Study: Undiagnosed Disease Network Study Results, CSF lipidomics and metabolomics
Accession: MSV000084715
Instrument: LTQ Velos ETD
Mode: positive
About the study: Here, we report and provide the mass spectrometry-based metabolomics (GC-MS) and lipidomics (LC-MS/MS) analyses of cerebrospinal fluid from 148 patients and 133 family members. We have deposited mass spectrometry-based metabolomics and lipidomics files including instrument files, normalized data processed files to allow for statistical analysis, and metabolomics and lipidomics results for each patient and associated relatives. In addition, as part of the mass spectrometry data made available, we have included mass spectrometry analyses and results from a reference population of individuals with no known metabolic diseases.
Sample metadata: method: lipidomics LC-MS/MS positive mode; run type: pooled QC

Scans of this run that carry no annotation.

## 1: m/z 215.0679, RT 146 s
strong (>30%): 119.005
medium (5-30%): 101.058 83.062 96.997 164.994 71.041
weak (<5%): 197.061

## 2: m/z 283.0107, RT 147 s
strong (>30%): 133.050 177.144 89.018
medium (5-30%): 195.130 265.095 239.161 221.115 166.091 223.034

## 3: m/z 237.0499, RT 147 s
strong (>30%): 205.003
medium (5-30%): 118.956 218.986 162.102
weak (<5%): 141.064

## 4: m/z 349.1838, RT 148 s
strong (>30%): 173.091 340.383
medium (5-30%): 177.123 317.157 209.151 210.170 331.260 330.299 191.151 247.212 267.083 141.098 327.663

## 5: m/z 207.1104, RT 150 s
strong (>30%): 189.129 175.151 165.190
medium (5-30%): 179.171 149.130 190.026 174.223 121.139 145.080

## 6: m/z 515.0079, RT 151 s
strong (>30%): 186.995 268.999 104.992

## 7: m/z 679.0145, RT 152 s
strong (>30%): 268.999 186.995
medium (5-30%): 104.992

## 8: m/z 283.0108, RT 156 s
strong (>30%): 177.044 133.027 89.070 265.254
medium (5-30%): 239.079 195.170 223.132 221.211 251.202 207.136

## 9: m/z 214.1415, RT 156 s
strong (>30%): 151.119 196.137
medium (5-30%): 186.056 153.010 177.134 194.901 168.140 140.045 181.153

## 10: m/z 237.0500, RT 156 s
strong (>30%): 205.066
medium (5-30%): 219.129 118.998 162.058
weak (<5%): 149.115 104.144

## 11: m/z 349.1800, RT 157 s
strong (>30%): 173.074
medium (5-30%): 340.369 209.045 317.201 331.262 210.107 177.165 267.030 141.028 191.213 247.191 303.344 330.322

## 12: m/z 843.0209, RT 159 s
strong (>30%): 678.940 760.907
medium (5-30%): 514.921 677.972 596.857

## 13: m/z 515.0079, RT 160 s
strong (>30%): 186.996 268.999 104.992

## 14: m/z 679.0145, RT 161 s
strong (>30%): 268.999 186.996
medium (5-30%): 104.992

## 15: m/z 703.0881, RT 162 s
strong (>30%): 382.941 350.937
medium (5-30%): 620.884 538.935

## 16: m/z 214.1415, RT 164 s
strong (>30%): 151.149 196.126 195.235
medium (5-30%): 150.135 197.149 186.187 181.925 185.066 125.017 178.139 181.235
weak (<5%): 187.236

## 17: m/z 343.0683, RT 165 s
strong (>30%): 311.001 198.029
medium (5-30%): 137.976 268.113 261.133 197.103 211.029 300.845
weak (<5%): 255.115

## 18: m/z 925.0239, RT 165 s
strong (>30%): 760.991 842.982
medium (5-30%): 596.956 678.983
weak (<5%): 759.720

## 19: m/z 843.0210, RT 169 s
strong (>30%): 678.944 760.951
medium (5-30%): 514.982 597.017 783.452 825.389
weak (<5%): 523.020 798.828 812.527

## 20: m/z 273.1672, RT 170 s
strong (>30%): 133.045 255.260 227.282
medium (5-30%): 245.082 241.121
weak (<5%): 186.098 254.148

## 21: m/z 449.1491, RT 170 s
strong (>30%): 393.087 337.024
medium (5-30%): 449.148 260.993

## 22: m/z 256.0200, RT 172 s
strong (>30%): 238.090 239.184 237.208 223.268 180.231 196.245
medium (5-30%): 228.178 219.120 224.211 213.178 188.111 197.185 169.105 173.919 220.244 210.189 153.149 209.015

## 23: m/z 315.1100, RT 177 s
strong (>30%): 283.108 255.113 226.180 297.183 121.065 187.112
medium (5-30%): 271.176 269.191 165.093 241.098 255.156 162.837 110.064 273.184 146.094 276.234 249.169 297.151

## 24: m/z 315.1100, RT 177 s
strong (>30%): 297.153 283.043 255.077 269.186
medium (5-30%): 268.126 209.159 244.190 165.057 187.139 227.159 273.267 298.154 271.181 133.079 279.060 232.992 256.153 257.108

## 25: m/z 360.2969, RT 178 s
strong (>30%): 227.212 210.186
medium (5-30%): 128.954 270.216 116.107 252.135 226.213 128.865 103.043 177.039 233.852 145.971

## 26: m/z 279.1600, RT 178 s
strong (>30%): 146.064
medium (5-30%): 149.023 174.149

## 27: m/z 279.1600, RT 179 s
strong (>30%): 205.074 146.037
medium (5-30%): 149.037 174.136 261.172 247.129
weak (<5%): 251.200

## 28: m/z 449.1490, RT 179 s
strong (>30%): 393.087 337.024
medium (5-30%): 449.148 260.993

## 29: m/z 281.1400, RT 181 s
strong (>30%): 221.122 220.116
medium (5-30%): 206.111 205.105 249.117 189.096 188.090 248.111
weak (<5%): 148.059

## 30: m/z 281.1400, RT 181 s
strong (>30%): 249.103 248.097
medium (5-30%): 205.087 206.099 221.108 263.185 220.097
